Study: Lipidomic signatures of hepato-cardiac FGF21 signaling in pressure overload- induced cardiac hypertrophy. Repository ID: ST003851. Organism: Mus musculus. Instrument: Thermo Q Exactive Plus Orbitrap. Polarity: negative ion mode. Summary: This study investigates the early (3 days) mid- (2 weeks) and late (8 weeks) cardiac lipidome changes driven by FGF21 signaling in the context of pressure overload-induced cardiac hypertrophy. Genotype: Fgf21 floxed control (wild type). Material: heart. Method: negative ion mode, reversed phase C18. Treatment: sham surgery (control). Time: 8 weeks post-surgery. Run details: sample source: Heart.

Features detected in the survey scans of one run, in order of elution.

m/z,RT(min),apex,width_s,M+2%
269.151,19.03,8.9e4,8,-
211.108,19.03,8.9e4,7,-
246.125,19.03,8.8e4,9,-
166.050,19.03,8.4e4,31,-
175.050,19.03,8.1e4,14,-
191.082,19.03,8.1e4,51,-
264.136,19.03,7.9e4,10,-
395.246,19.03,7.7e4,5,-
224.998,19.03,7.1e4,165,-
240.099,19.03,7.0e4,7,-
239.140,19.03,6.9e4,6,-
296.126,19.03,6.8e4,9,-
206.988,19.03,6.4e4,21,-
248.961,19.04,1.4e5,5,-
238.120,19.04,1.0e5,8,-
224.104,19.04,9.5e4,9,-
316.948,19.04,7.9e4,5,-
230.114,19.04,6.5e4,9,-
242.115,19.05,7.5e4,9,-
249.124,19.06,9.6e4,12,-
158.892,19.08,4.9e5,4,-
236.930,19.09,3.1e5,10,-
233.930,19.09,1.9e5,15,-
369.000,19.09,1.0e5,13,-
212.997,19.09,6.1e4,8,-
206.942,19.11,5.0e5,15,-
200.858,19.11,3.0e5,4,-
159.974,19.11,2.9e5,9,-
234.929,19.11,2.2e5,13,-
230.931,19.11,1.8e5,14,-
156.980,19.11,1.4e5,13,-
158.885,19.13,4.7e5,7,-
238.932,19.13,1.2e5,14,-
235.931,19.13,1.0e5,19,-
232.929,19.14,1.1e5,14,-
397.889,19.14,7.4e4,13,-
219.878,19.15,3.6e5,8,-
218.877,19.15,2.2e5,47,-
175.888,19.15,1.6e5,28,-
159.978,19.15,7.5e4,29,-
